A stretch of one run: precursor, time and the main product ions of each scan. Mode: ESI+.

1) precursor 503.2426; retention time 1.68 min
MAIN PEAKS at m/z 503.2428.
OTHER PEAKS at m/z 119.0840	105.0710	383.1749	420.9699	399.0680	382.9181	247.0983	383.1821	338.9495	323.2141	421.2403	263.1328	380.8735	338.9780	119.0496	312.9080	249.1214	440.9496	157.1009	88.1212	336.8881	133.0694	103.0573	380.9431.

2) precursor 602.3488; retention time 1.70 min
MAIN PEAKS at m/z 602.3486.
OTHER PEAKS at m/z 503.2433	100.1141	119.0866	383.1884	557.2960	105.0708	542.1834	249.1125	293.0962	369.1717	271.1257	263.1266	383.1501	83.0869	173.0966.

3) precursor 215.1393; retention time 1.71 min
MAIN PEAKS at m/z 113.9517	154.9761	131.9587.
OTHER PEAKS at m/z 198.1290	69.9632	196.9440	154.9326	71.9418	173.1262	131.0858	112.9230	141.9609	174.0102	85.0464	71.9490	128.0718.

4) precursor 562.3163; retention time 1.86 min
MAIN PEAKS at m/z 562.3183	517.2557.
OTHER PEAKS at m/z 119.0862	397.2013	263.1293	133.0619	532.3313	383.1920	293.1046	243.1024	397.1655	119.0511	223.1652	105.0683	135.0815	383.1790	249.1096	157.1004	532.3589	383.1687	91.0561	235.1505	517.3061.

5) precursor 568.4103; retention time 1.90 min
MAIN PEAKS at m/z 510.3547.
OTHER PEAKS at m/z 184.0733	568.4078	492.3445	104.1079.

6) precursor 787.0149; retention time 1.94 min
MAIN PEAKS at m/z 532.3372	473.2649.
OTHER PEAKS at m/z 787.0079	104.1087	533.3417	327.2878.

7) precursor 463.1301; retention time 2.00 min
MAIN PEAKS at m/z 281.0528	207.0327	223.0642	297.0803.
OTHER PEAKS at m/z 371.1059	355.0692	267.0037	266.9941	265.0242	445.1197	167.0553	342.0158	73.0498	149.0393	59.0685	298.9588.

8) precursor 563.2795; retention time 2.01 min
MAIN PEAKS at m/z 563.2805	533.3480.
OTHER PEAKS at m/z 100.1126	532.8364	507.2357	262.0783	177.9263	532.3332.

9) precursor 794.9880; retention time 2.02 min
MAIN PEAKS at m/z 794.9969	548.3131	532.3346	473.2728.
OTHER PEAKS at m/z 104.1091	327.2906	104.1181	489.2285.

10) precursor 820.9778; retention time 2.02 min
MAIN PEAKS at m/z 820.9703	532.3339	533.3398.
OTHER PEAKS at m/z 474.2644	473.2614	104.1067	534.3427	492.3334	702.3475	105.1164.

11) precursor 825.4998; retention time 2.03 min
MAIN PEAKS at m/z 825.5056	532.3420	795.4988	533.3367.
OTHER PEAKS at m/z 104.1064	794.9938	510.3610	473.2553	765.2404	807.2610	747.3295	474.2570	795.9698	765.9483	473.2718	795.5362	721.2656	549.3204	533.3741	105.1084	765.3145	706.2975	703.3073	662.1513	609.4518.

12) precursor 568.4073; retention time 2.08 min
MAIN PEAKS at m/z 510.3568.
OTHER PEAKS at m/z 184.0730	568.4084	492.3449	104.1078.

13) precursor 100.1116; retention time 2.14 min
MAIN PEAKS at m/z 55.0578	100.1144	83.0870.
OTHER PEAKS at m/z 53.0418	54.9927	53.0052	59.0539	55.9915.

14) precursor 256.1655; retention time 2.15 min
MAIN PEAKS at m/z 154.9789	113.9515	239.1495.
OTHER PEAKS at m/z 196.9206	154.9709	195.9526	163.0782	163.0676	239.1187	214.1579	105.0329	77.0385	133.0829	127.0872	59.0574	196.0036.

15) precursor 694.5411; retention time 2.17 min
MAIN PEAKS at m/z 579.5341.
OTHER PEAKS at m/z 694.5316	184.0778	649.3693.

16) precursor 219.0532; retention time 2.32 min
MAIN PEAKS at m/z 98.9765	159.0323.
OTHER PEAKS at m/z 158.9975	219.0566	54.9903	119.0883	56.9659	203.1412	71.9542.

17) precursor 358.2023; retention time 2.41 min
MAIN PEAKS at m/z 341.0932	256.9646.
OTHER PEAKS at m/z 358.2027	229.0414	228.0932	149.0223	313.1554	196.9162	98.9778	91.0560	165.0645	317.0176	152.0597	247.0478	233.0322	265.0601	167.0868	257.0737.

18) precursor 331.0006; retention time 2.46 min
MAIN PEAKS at m/z 331.0047	98.9856	314.1469.
OTHER PEAKS at m/z 176.9873	150.0286	254.9974	252.9973	91.0544	255.0038	149.0219	271.9412	314.2766	314.1346	206.0840	176.9997	270.8692.

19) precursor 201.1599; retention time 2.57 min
MAIN PEAKS at m/z 201.1574	159.9704	98.9762	99.9775.
OTHER PEAKS at m/z 142.0891	54.9931	141.0052	59.9338	159.0686	118.9456	100.9562	118.9369	160.0322	159.0356	158.9929	141.0408	140.0022	159.1095	144.0822	128.9629	117.0675	100.9623	71.9535.

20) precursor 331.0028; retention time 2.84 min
MAIN PEAKS at m/z 98.9841	331.0021	176.9874	314.1401	252.9933	149.0214.
OTHER PEAKS at m/z 254.9937	205.0914	91.0561	271.9355	174.9926	286.9981	314.1607	270.9028	80.9762	150.0191	206.0914	294.9223	210.9692	150.0296	312.9244	226.9159	92.0549	59.0640	100.9902	262.9807	63.0239.

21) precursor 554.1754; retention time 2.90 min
MAIN PEAKS at m/z 371.1016	355.0702	554.1758	223.0638.
OTHER PEAKS at m/z 266.9995	281.0513	207.0326	537.1556	341.0186	297.0832	519.1343	445.1182	73.0482	429.0918	339.0375	503.1134.

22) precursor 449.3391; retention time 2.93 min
MAIN PEAKS at m/z 59.0638	88.1092.
OTHER PEAKS at m/z 300.9934	366.2356	268.9931.

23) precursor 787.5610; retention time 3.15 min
MAIN PEAKS at m/z 787.5576	443.2677	727.5390	309.2106.
OTHER PEAKS at m/z 653.5056	635.4951	383.2449	401.2566	695.5159	475.2946.

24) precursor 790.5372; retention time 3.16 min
MAIN PEAKS at m/z 790.5322	446.2419.
OTHER PEAKS at m/z 309.2109	383.2449	728.5404	727.5462	730.5479	653.4996	444.2717	401.2584	445.2731	727.5287	556.3878	635.5004	730.5187	310.2096	635.4852.

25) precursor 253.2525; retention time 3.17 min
MAIN PEAKS at m/z 127.0687	236.1221	169.1093	236.1718	169.0943	168.1133	236.1449	223.1245.
OTHER PEAKS at m/z 98.9838	211.1476	71.0871	127.0508	235.1677	57.0738	211.1240	169.0677	126.0624.

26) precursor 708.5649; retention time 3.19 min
MAIN PEAKS at m/z 536.4195	364.2732	346.3054	328.2921	345.3004.
OTHER PEAKS at m/z 347.3015	327.2873	329.2953	363.3341	364.3351	536.9266	184.0755	362.3311	253.2539	708.5685	593.5166	254.2524	309.2114	536.4540	364.0773	281.1035	588.2742	364.3041	267.2343.

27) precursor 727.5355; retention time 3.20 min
MAIN PEAKS at m/z 727.5363	309.2127.
OTHER PEAKS at m/z 653.4957	635.4884	401.2593	383.2524	667.5244	443.2670	533.2043	533.2141	635.5140	667.2263	667.3163	475.3040	367.2815	563.2177	383.2821	337.1653	563.2328	383.1694	667.4819	581.2468	337.1109	623.4086	383.0065.

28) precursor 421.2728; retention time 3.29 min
MAIN PEAKS at m/z 421.2714	169.0263.
OTHER PEAKS at m/z 113.0018	257.0050	253.2621	361.0482	338.9780	326.0496	314.0112	85.1044.

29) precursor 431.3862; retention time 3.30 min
MAIN PEAKS at m/z 431.3844.
OTHER PEAKS at m/z 83.0841	228.1859	227.1722	181.1595	209.1548	180.1797	88.1143	67.0571.

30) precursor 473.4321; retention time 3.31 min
MAIN PEAKS at m/z 413.2635	88.1131	473.4330	414.2677.
OTHER PEAKS at m/z 102.1292.

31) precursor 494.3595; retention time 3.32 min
MAIN PEAKS at m/z 494.3586	74.1002.
OTHER PEAKS at m/z 477.2613	102.1327	477.1935	429.0904	101.1125	310.8914	163.0623.

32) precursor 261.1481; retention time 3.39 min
MAIN PEAKS at m/z 98.9759	99.9802.
OTHER PEAKS at m/z 159.0321	141.0040	201.0617	160.0367	140.0013	158.9969	159.9991	220.0983	141.0384	220.0564	219.0563	200.9372	140.0159	219.0809	201.0242	227.1976	200.0654	55.9944	178.0600	242.9416	159.9068	142.0361	139.0005	242.9889	222.9163	54.9923	200.9164	200.0276	102.9647	178.0139	178.0427	100.0379	141.0580	102.1302.

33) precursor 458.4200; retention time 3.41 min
MAIN PEAKS at m/z 88.1130	398.2985	458.4146	399.2527.
OTHER PEAKS at m/z 441.3219	397.2911	173.0567	398.3176	327.2890	315.1828	441.2637	371.1952	357.2162	59.0659	100.1094	286.1903	205.9895	423.2705	395.2665	173.0316	74.1040	440.2430	424.2191	346.9290	324.1829.

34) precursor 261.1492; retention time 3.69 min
MAIN PEAKS at m/z 98.9753	160.0367.
OTHER PEAKS at m/z 99.9799	159.0002	201.0629	140.0026	159.0345	141.0027	159.9968	143.0609	141.0389	139.0035	202.1167	159.9043	158.9290	141.0515	102.9722	201.0550	160.0957	139.9953	54.9852.

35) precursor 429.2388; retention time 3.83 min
MAIN PEAKS at m/z 429.2398.
OTHER PEAKS at m/z 341.0214	281.0146	367.0090	308.9835	324.9935	308.9128	246.8869	368.9793	346.2267	278.9156	254.8811	368.9272	369.1821	88.1161	324.9353	324.9742	147.0632	206.9491	101.1147	325.0110	325.0258	308.9599	73.0483	286.9474	88.1102	128.9527	369.2363	236.8940	219.0310.

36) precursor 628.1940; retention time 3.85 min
MAIN PEAKS at m/z 371.1020	355.0702	628.1966	445.1211.
OTHER PEAKS at m/z 223.0640	266.9993	281.0518	341.0187	429.0905	297.0841	593.1575	207.0329	611.1674	241.0745	73.0484	389.1099	149.0455	147.0645	577.1299	369.9234.

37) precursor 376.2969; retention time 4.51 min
MAIN PEAKS at m/z 376.2938	256.9659.
OTHER PEAKS at m/z 341.3040	316.0027	331.0003	274.9475	316.0201	98.9776	195.9187	275.1149	88.1156	274.9172	359.3100	341.1963	315.9870	315.9361	229.9272	176.9876	88.1109	151.1045	313.2195	293.1970	271.9263	255.9753	234.1594	84.0802	331.0157	233.0991	161.0966.

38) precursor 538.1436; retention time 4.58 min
MAIN PEAKS at m/z 281.0515	521.1157	223.0641	207.0312	538.1435.
OTHER PEAKS at m/z 503.1008	415.0359	503.1223	297.0813	299.0633	400.9864	147.0633	477.9209	475.8882	489.0619	477.8724	225.0437	265.0214	326.9725	433.8770	191.0042	441.8086	401.0038	73.0498	433.9628	433.9922	413.8971	387.8798	341.0202	519.8317	433.8643	384.9569	373.8614	330.9065	327.9273	312.9259.

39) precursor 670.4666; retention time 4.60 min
MAIN PEAKS at m/z 670.4701.
OTHER PEAKS at m/z 505.3559	385.2933	487.3452	625.4052	239.2370	105.0720	367.2930	610.2978	578.7733	484.7984	111.0420	283.2626	280.1829	81.0688	129.0526	231.0961	280.1515.

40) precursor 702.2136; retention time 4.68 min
MAIN PEAKS at m/z 702.2119	355.0699	371.1003	429.0880	445.1188	341.0176.
OTHER PEAKS at m/z 281.0505	223.0629	667.1747	266.9988	297.0823	207.0316	519.1396	315.0911	463.1291	503.1084	651.1478	685.1831	147.0649	149.0449	73.0482	221.0838	415.0378	324.9861	389.1107.

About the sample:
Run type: standard
Method: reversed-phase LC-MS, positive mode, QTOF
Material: lipid standards
Project: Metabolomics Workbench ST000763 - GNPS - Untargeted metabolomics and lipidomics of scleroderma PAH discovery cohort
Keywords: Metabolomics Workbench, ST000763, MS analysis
